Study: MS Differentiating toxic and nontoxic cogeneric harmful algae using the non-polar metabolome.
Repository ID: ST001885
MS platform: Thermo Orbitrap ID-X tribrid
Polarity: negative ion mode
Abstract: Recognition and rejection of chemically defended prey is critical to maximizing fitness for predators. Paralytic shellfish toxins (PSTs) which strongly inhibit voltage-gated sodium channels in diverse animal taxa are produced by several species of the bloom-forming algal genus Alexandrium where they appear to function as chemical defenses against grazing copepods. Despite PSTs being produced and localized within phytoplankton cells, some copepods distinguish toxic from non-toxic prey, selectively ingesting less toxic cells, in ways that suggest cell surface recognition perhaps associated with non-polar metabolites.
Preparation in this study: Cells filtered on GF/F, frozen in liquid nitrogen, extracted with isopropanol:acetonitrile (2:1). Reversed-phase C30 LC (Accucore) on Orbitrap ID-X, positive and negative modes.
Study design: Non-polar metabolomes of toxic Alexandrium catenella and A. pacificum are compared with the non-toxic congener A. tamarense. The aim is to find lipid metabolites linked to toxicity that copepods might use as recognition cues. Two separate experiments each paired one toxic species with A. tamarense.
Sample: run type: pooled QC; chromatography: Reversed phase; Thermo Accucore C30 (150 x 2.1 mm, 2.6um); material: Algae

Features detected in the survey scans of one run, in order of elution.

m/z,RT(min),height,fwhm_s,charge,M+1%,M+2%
660.501,4.43,5.6e5,4,1,51,15
750.488,4.43,4.4e5,8,-,-,-
1043.561,4.43,1.9e5,6,-,-,-
659.505,4.43,1.9e5,3,-,-,-
997.519,4.43,1.8e5,6,-,-,-
1118.934,4.43,1.6e5,5,1,77,-
1286.032,4.43,1.6e5,6,-,-,-
642.490,4.43,1.6e5,3,1,59,-
821.534,4.43,1.3e5,4,-,-,-
745.526,4.43,1.1e5,5,-,-,-
1204.953,4.43,1.0e5,3,-,-,-
640.515,4.44,5.9e5,4,1,43,-
1185.994,4.44,4.3e5,3,1,74,27
677.547,4.44,2.3e5,9,1,46,-
552.465,4.44,1.7e5,6,1,44,-
755.531,4.44,1.6e5,4,-,-,-
607.458,4.44,1.2e5,4,-,-,-
800.548,4.44,1.1e5,4,1,67,-
849.564,4.45,5.4e5,6,1,25,-
915.546,4.45,2.8e5,7,1,53,-
535.474,4.45,1.7e5,6,-,-,-
1437.066,4.45,1.1e5,4,-,-,-
1007.612,4.46,2.1e5,10,-,-,-
1486.041,4.46,1.2e5,3,1,86,-
844.595,4.46,4.6e5,3,1,60,-
689.511,4.46,2.0e5,6,-,-,-
1287.035,4.46,1.7e5,6,-,-,-
1337.027,4.47,6.3e5,4,1,103,39
688.425,4.47,2.8e5,3,-,-,-
847.443,4.47,2.2e5,2,-,-,-
909.509,4.47,1.6e5,4,1,78,-
706.436,4.47,1.5e5,3,-,-,-
1039.596,4.47,1.2e5,6,-,-,-
1576.096,4.47,9.9e4,3,1,118,108
841.521,4.48,5.7e5,5,1,49,-
1213.985,4.48,3.5e5,3,1,87,-
1125.680,4.48,3.4e5,4,1,73,30
837.529,4.48,2.8e5,4,1,56,28
815.506,4.48,2.4e5,6,1,40,-
173.435,4.48,2.3e5,8,-,-,-
1008.616,4.48,1.7e5,3,-,-,-
170.833,4.48,1.4e5,4,-,-,-
630.487,4.48,1.3e5,3,-,-,-
902.567,4.48,1.1e5,3,-,-,-
1548.076,4.48,1.0e5,3,-,-,-
1103.729,4.48,1.0e5,3,-,-,-
966.622,4.48,1.0e5,3,-,-,-
798.537,4.49,5.9e5,6,1,59,23
439.252,4.49,5.6e5,3,1,25,-
485.274,4.49,3.0e5,2,-,-,-
1080.634,4.49,2.1e5,3,1,107,49
769.547,4.49,2.0e5,6,1,51,-
689.547,4.49,1.6e5,6,1,56,-
928.834,4.49,1.5e5,4,-,-,-
1371.029,4.49,1.4e5,4,1,87,-
923.555,4.49,1.4e5,3,-,-,-
997.627,4.49,1.3e5,3,-,-,-
761.666,4.49,1.2e5,6,-,-,-
794.517,4.49,1.1e5,2,-,-,-
819.530,4.49,1.1e5,3,-,-,-
731.558,4.49,1.1e5,4,-,-,-
679.624,4.49,1.1e5,12,-,-,-
791.677,4.49,1.0e5,13,-,-,-
963.586,4.50,5.9e5,3,1,51,22
703.563,4.50,4.6e5,4,1,60,-
505.351,4.50,3.7e5,3,-,-,-
678.612,4.50,2.8e5,4,-,-,-
735.651,4.50,2.2e5,7,1,47,-
799.530,4.50,1.5e5,4,-,-,-
991.581,4.50,1.5e5,3,-,-,-
549.359,4.50,1.4e5,3,-,-,-
749.667,4.50,1.4e5,4,-,-,-
731.522,4.50,1.4e5,8,-,-,-
991.634,4.50,1.3e5,4,1,70,-
733.635,4.50,1.3e5,6,-,-,-
1017.650,4.50,1.3e5,6,-,-,-
705.640,4.50,1.2e5,5,-,-,-
904.639,4.50,1.1e5,3,-,-,-
479.352,4.50,1.0e5,2,-,-,-
917.617,4.50,9.9e4,4,1,61,-
586.505,4.51,3.6e5,4,1,42,-
1027.566,4.51,3.5e5,4,1,61,24
1155.987,4.51,2.2e5,3,1,96,38
691.563,4.51,1.9e5,5,1,59,28
674.466,4.51,1.8e5,6,-,-,-
159.975,4.51,1.7e5,4,-,-,-
523.359,4.51,1.5e5,4,-,-,-
846.535,4.51,1.3e5,3,-,-,-
621.429,4.51,1.2e5,4,-,-,-
705.531,4.51,1.2e5,4,-,-,-
635.561,4.51,1.1e5,12,-,-,-
763.682,4.51,1.1e5,5,-,-,-
383.353,4.51,1.1e5,11,-,-,-
967.635,4.51,9.9e4,6,1,94,-
739.516,4.52,5.6e5,4,1,57,-
649.614,4.52,3.1e5,5,1,48,-
771.451,4.52,2.3e5,3,-,-,-
934.542,4.52,1.7e5,3,-,-,-
679.432,4.52,1.5e5,5,-,-,-
721.635,4.52,1.3e5,10,-,-,-
704.547,4.53,3.5e5,4,1,41,-
293.176,4.53,3.3e5,38,1,22,-
631.458,4.53,2.6e5,4,1,54,-
481.463,4.53,1.9e5,8,1,42,-
1178.955,4.53,1.4e5,4,1,96,-
680.436,4.53,1.1e5,3,-,-,-
807.672,4.53,1.1e5,19,-,-,-
493.463,4.53,1.0e5,12,-,-,-
875.553,4.54,4.3e5,5,1,58,26
387.097,4.54,3.7e5,2,-,-,-
840.582,4.54,3.0e5,6,-,-,-
1485.102,4.54,1.3e5,4,1,120,55
940.614,4.55,4.5e5,6,1,53,32
314.078,4.55,3.2e5,4,-,-,-
1269.950,4.55,2.2e5,3,1,85,-
1385.071,4.55,1.7e5,4,1,89,69
173.436,4.55,1.5e5,7,-,-,-
862.597,4.55,1.4e5,4,-,-,-
762.566,4.55,1.4e5,3,-,-,-
297.047,4.55,1.1e5,6,-,-,-
167.038,4.55,1.1e5,3,-,-,-
675.465,4.56,6.1e5,6,1,42,-
240.060,4.56,4.6e5,4,-,-,-
971.554,4.56,2.5e5,5,1,85,-
224.028,4.56,2.0e5,4,-,-,-
1089.245,4.56,1.9e5,4,1,92,107
166.040,4.56,1.5e5,4,-,-,-
389.094,4.56,1.2e5,4,-,-,-
495.479,4.56,1.1e5,7,-,-,-
713.532,4.57,3.5e5,4,1,39,-
1297.942,4.57,2.9e5,4,1,64,43
953.652,4.57,1.7e5,4,1,77,-
388.097,4.57,1.4e5,4,-,-,-
815.514,4.57,1.3e5,5,-,-,-
1271.927,4.57,1.3e5,4,1,80,-
844.595,4.58,4.8e5,2,1,56,-
1167.260,4.58,4.4e5,4,1,78,71
811.464,4.58,2.7e5,2,-,-,-
555.441,4.58,2.0e5,7,1,30,-
841.584,4.58,1.7e5,7,-,-,-
1324.945,4.58,1.2e5,3,-,-,-
483.009,4.58,1.1e5,9,-,-,-
1123.731,4.58,1.1e5,5,1,63,-
681.542,4.58,2.5e5,3,1,56,-
788.545,4.58,2.0e5,5,1,75,72
576.499,4.59,1.6e5,2,-,-,-
647.500,4.59,1.5e5,4,1,57,-
1501.140,4.59,1.3e5,4,1,85,52
1213.251,4.59,1.2e5,7,1,88,85
800.589,4.60,6.2e5,4,1,46,11
1502.086,4.60,1.4e5,4,1,103,-
909.517,4.60,1.3e5,4,1,61,-
691.624,4.60,1.2e5,33,-,-,-
576.499,4.61,1.6e5,2,1,52,-
774.574,4.61,1.6e5,6,1,50,-
769.468,4.61,1.2e5,5,-,-,-
666.612,4.61,1.2e5,6,-,-,-
887.520,4.62,3.1e5,4,1,52,-
690.493,4.62,2.4e5,4,1,46,-
1132.627,4.62,2.1e5,5,1,81,-
612.476,4.62,2.0e5,4,1,36,28
736.483,4.62,1.9e5,4,1,33,-
549.490,4.62,1.6e5,7,-,-,-
830.564,4.62,1.3e5,5,1,44,-
807.484,4.62,1.0e5,4,-,-,-
707.558,4.63,3.7e5,8,1,46,14
798.610,4.63,3.3e5,4,1,52,15
842.556,4.63,2.0e5,6,1,51,-
742.563,4.63,1.9e5,5,1,42,-
879.578,4.63,1.2e5,5,-,-,-
665.609,4.64,1.9e5,9,-,-,-
783.521,4.64,1.0e5,4,1,61,-
824.553,4.65,6.6e5,5,1,51,17
727.496,4.65,3.0e5,6,1,45,-
749.492,4.65,1.4e5,3,-,-,-
901.566,4.65,1.3e5,3,1,65,-
644.493,4.66,3.2e5,5,1,61,-
703.496,4.66,2.7e5,4,1,43,-
759.521,4.66,2.3e5,4,1,46,-
774.529,4.66,1.4e5,4,-,-,-
969.524,4.66,1.3e5,7,1,62,-
231.932,4.66,1.3e5,4,-,-,-
803.528,4.67,5.4e5,4,1,57,15
873.498,4.67,1.3e5,3,1,56,-
780.509,4.68,1.6e5,4,-,-,-
802.531,4.68,1.4e5,4,-,-,-
734.519,4.68,1.1e5,3,-,-,-
702.508,4.69,2.4e5,6,1,43,-
1656.162,4.69,1.6e5,4,1,138,-
676.513,4.69,1.3e5,4,-,-,-
751.693,4.69,1.2e5,6,1,62,-
896.699,4.69,1.0e5,5,-,-,-
760.504,4.70,2.8e5,4,1,73,-
677.515,4.70,1.4e5,4,-,-,-
798.512,4.70,1.2e5,5,1,55,-
748.515,4.70,1.2e5,7,-,-,-
849.573,4.70,1.2e5,5,-,-,-
788.495,4.70,1.1e5,4,-,-,-
1311.082,4.70,1.1e5,4,1,94,-
1029.596,4.70,1.0e5,6,1,66,-
743.532,4.70,4.6e5,5,1,66,39
1242.016,4.70,3.2e5,3,1,80,30
703.527,4.70,2.3e5,4,1,44,-
603.511,4.70,2.1e5,7,1,18,-
1250.290,4.70,1.5e5,4,1,85,67
689.584,4.70,1.3e5,5,-,-,-
1213.029,4.70,1.1e5,4,-,-,-
1249.290,4.70,1.1e5,4,-,-,-
628.512,4.70,1.0e5,4,-,-,-
549.018,4.70,1.0e5,10,-,-,-
674.517,4.71,5.5e5,6,1,40,12
784.496,4.71,1.7e5,4,1,53,-
173.435,4.71,1.5e5,12,-,-,-
673.521,4.71,1.4e5,5,-,-,-
1111.968,4.71,1.3e5,4,-,-,-
1110.965,4.71,1.2e5,2,-,-,-
656.506,4.71,1.1e5,6,1,61,-
1214.025,4.72,3.7e5,4,1,93,43
951.513,4.72,2.1e5,6,1,88,-
1168.953,4.72,1.1e5,4,-,-,-
567.482,4.72,1.1e5,2,-,-,-
602.508,4.73,3.6e5,7,-,-,-
692.547,4.73,3.5e5,6,1,53,-
1074.621,4.73,3.3e5,7,1,65,-
733.574,4.73,3.1e5,4,1,62,-
1097.879,4.73,2.5e5,4,1,66,-
1365.057,4.73,1.5e5,3,1,112,53
937.611,4.73,1.2e5,6,1,49,-
704.547,4.73,1.0e5,6,-,-,-
669.436,4.74,2.7e5,5,1,32,-
1145.260,4.74,1.0e5,4,-,-,-
829.521,4.75,1.5e5,4,-,-,-
646.472,4.75,1.4e5,4,-,-,-
658.508,4.76,5.6e5,4,1,39,-
769.547,4.76,4.7e5,7,1,44,14
924.658,4.77,4.5e5,6,1,60,19
514.460,4.77,3.0e5,6,-,-,-
795.563,4.77,2.1e5,5,-,-,-
939.911,4.77,1.3e5,4,-,-,-
650.617,4.77,1.1e5,8,-,-,-
1173.911,4.77,1.0e5,2,1,101,-
565.456,4.78,3.9e5,6,1,36,-
867.545,4.78,2.5e5,5,1,52,-
789.529,4.78,1.6e5,4,-,-,-
823.482,4.78,1.4e5,6,1,48,-
705.640,4.78,1.2e5,16,-,-,-
709.505,4.79,5.6e5,4,1,57,13
1161.976,4.79,5.2e5,4,1,88,30
699.476,4.79,4.1e5,5,-,-,-
654.531,4.79,1.8e5,5,1,41,-
676.484,4.80,5.8e5,6,-,-,-
752.515,4.80,4.0e5,4,-,-,-
855.537,4.80,3.0e5,6,1,54,-
745.468,4.80,2.6e5,6,1,40,-
963.627,4.80,2.6e5,5,1,54,-
684.524,4.80,2.5e5,9,1,39,-
523.474,4.80,1.6e5,11,-,-,-
686.477,4.80,1.6e5,4,1,44,34
701.473,4.80,1.2e5,4,1,47,-
1085.945,4.80,1.0e5,4,1,87,-
917.543,4.81,2.8e5,5,1,68,-
627.464,4.81,2.5e5,5,1,32,-
1124.660,4.81,1.9e5,5,1,74,39
633.473,4.81,1.4e5,4,1,53,-
856.579,4.81,1.3e5,4,1,57,-
563.504,4.81,1.2e5,7,1,38,-
821.500,4.81,1.2e5,5,-,-,-
1249.942,4.81,1.2e5,6,1,103,-
567.510,4.81,1.2e5,4,-,-,-
1325.973,4.81,1.1e5,3,1,99,-
975.955,4.82,4.5e5,3,1,57,-
830.592,4.82,2.7e5,5,1,47,-
661.614,4.82,2.0e5,6,1,44,-
663.629,4.82,1.9e5,6,1,45,-
649.614,4.82,1.8e5,9,-,-,-
693.640,4.82,1.3e5,7,-,-,-
923.525,4.82,1.2e5,6,1,49,-
493.463,4.82,1.2e5,5,-,-,-
979.667,4.82,1.2e5,4,1,81,-
636.520,4.83,6.3e5,5,1,44,11
843.527,4.83,3.2e5,4,1,48,-
842.555,4.83,1.7e5,4,1,55,-
659.489,4.83,1.7e5,4,1,57,-
844.571,4.83,1.2e5,7,1,43,-
273.017,4.83,1.0e5,31,-,-,-
566.478,4.84,4.8e5,4,1,40,-
791.652,4.84,4.6e5,5,1,49,17
702.500,4.84,3.1e5,7,-,-,-
771.484,4.84,2.3e5,7,-,-,-
637.461,4.84,2.2e5,4,1,40,-
704.508,4.84,1.8e5,5,1,50,-
513.457,4.84,1.8e5,4,-,-,-
1067.647,4.84,1.7e5,3,1,40,-
581.457,4.84,1.5e5,5,-,-,-
679.624,4.84,1.5e5,9,-,-,-
626.492,4.84,1.0e5,6,1,38,-
248.961,4.86,3.2e5,9,-,-,-
244.986,4.86,1.0e5,28,-,-,-
1035.643,4.87,2.3e5,5,1,67,-
903.582,4.88,4.2e5,4,1,50,-
825.566,4.88,1.5e5,5,1,67,36
677.515,4.88,1.4e5,5,1,68,-
729.531,4.89,1.8e5,5,-,-,-
455.014,4.89,1.2e5,38,-,-,-
593.082,4.89,1.2e5,8,-,-,-
847.561,4.90,1.1e5,5,1,64,-
1227.263,4.90,1.0e5,4,1,102,96
750.529,4.91,2.5e5,5,-,-,-
341.004,4.92,1.5e5,31,-,-,-
212.911,4.92,1.3e5,21,-,-,-
606.510,4.93,1.2e5,4,-,-,-
624.520,4.94,3.9e5,5,1,40,-
751.532,4.94,1.5e5,4,-,-,-
204.989,4.94,1.1e5,33,-,-,-
1013.550,4.94,1.8e5,6,1,83,-
692.508,4.94,1.8e5,5,1,48,-
159.975,4.94,1.7e5,23,-,-,-
810.276,4.94,1.1e5,6,1,43,-
991.631,4.95,2.7e5,13,-,-,-
373.010,4.95,1.9e5,42,-,-,-
614.492,4.95,1.3e5,5,1,47,-
1107.703,4.95,1.3e5,7,1,62,-
971.554,4.96,1.1e5,5,1,72,-
721.468,4.97,2.6e5,6,1,52,-
313.079,4.97,1.6e5,11,-,-,-
299.099,4.98,4.1e5,31,-,-,-
652.484,4.98,3.6e5,4,1,20,-
992.635,4.98,2.0e5,12,-,-,-
627.465,4.98,1.5e5,6,1,36,-
938.536,4.98,1.3e5,4,1,45,-
505.011,4.98,1.1e5,35,-,-,-
513.457,4.98,1.0e5,5,-,-,-
870.548,4.99,3.6e5,5,1,45,-
699.476,4.99,1.5e5,6,-,-,-
923.525,5.00,1.4e5,6,1,42,-
637.462,5.00,1.4e5,5,-,-,-
709.505,5.00,1.1e5,7,1,63,-
855.537,5.01,3.4e5,6,1,41,14
700.480,5.01,1.1e5,8,-,-,-
580.494,5.02,3.3e5,6,1,47,-
844.595,5.02,2.0e5,5,1,49,-
823.482,5.02,1.4e5,5,1,57,-
563.504,5.02,1.3e5,7,-,-,-
768.480,5.02,1.1e5,4,-,-,-
719.656,5.03,1.6e5,9,-,-,-
752.516,5.03,1.5e5,6,-,-,-
700.493,5.03,1.0e5,5,-,-,-
727.496,5.04,5.6e5,6,1,42,11
955.667,5.04,1.7e5,4,1,82,-
726.500,5.04,1.6e5,6,-,-,-
487.020,5.04,1.4e5,49,-,-,-
739.516,5.05,1.4e5,4,-,-,-
663.629,5.05,1.3e5,8,-,-,-
814.560,5.06,1.4e5,4,1,46,-
795.484,5.06,1.1e5,6,-,-,-
783.563,5.06,6.8e5,5,1,53,12
621.582,5.06,5.6e5,8,-,-,-
999.535,5.06,2.6e5,6,1,73,23
716.523,5.06,2.3e5,7,1,43,-
799.558,5.06,2.0e5,6,1,50,-
655.515,5.06,1.9e5,3,-,-,-
1013.550,5.06,1.7e5,4,1,77,-
988.710,5.06,1.5e5,8,1,62,-
523.474,5.06,1.2e5,10,1,44,-
368.999,5.06,1.1e5,27,-,-,-
770.487,5.06,1.0e5,3,-,-,-
771.484,5.07,3.8e5,4,1,53,-
659.489,5.07,1.6e5,3,-,-,-
1301.973,5.07,1.6e5,3,1,75,-
921.575,5.07,1.5e5,4,1,56,-
706.563,5.07,1.0e5,4,-,-,-
773.467,5.07,1.0e5,4,-,-,-
635.598,5.08,2.9e5,4,1,50,-
1006.686,5.08,1.6e5,4,1,31,-
605.587,5.08,1.5e5,4,1,45,-
818.592,5.09,1.4e5,5,1,34,-
677.584,5.10,2.1e5,5,1,45,-
300.992,5.10,1.1e5,78,-,-,-
703.599,5.11,2.2e5,5,1,58,-
1005.683,5.11,2.0e5,5,-,-,-
314.078,5.11,1.9e5,5,-,-,-
224.028,5.11,1.2e5,4,-,-,-
877.216,5.11,1.2e5,4,1,58,-
1287.269,5.12,6.0e5,5,1,126,105
165.041,5.12,5.0e5,6,-,-,-
1245.277,5.12,3.3e5,5,1,58,28
809.579,5.12,3.1e5,5,1,53,15
1199.288,5.12,1.8e5,4,1,110,92
355.019,5.12,1.8e5,42,-,-,-
387.097,5.12,1.6e5,6,-,-,-
323.013,5.12,1.4e5,28,-,-,-
1190.281,5.12,1.4e5,5,1,96,89
1165.263,5.13,4.1e5,4,1,81,52
1163.264,5.13,3.0e5,6,1,104,-
801.565,5.13,3.0e5,5,1,42,-
240.060,5.13,2.7e5,6,-,-,-
226.995,5.13,1.1e5,8,-,-,-
951.235,5.13,1.0e5,6,1,64,49
650.457,5.14,2.0e5,6,1,31,-
844.608,5.14,1.9e5,4,1,49,-
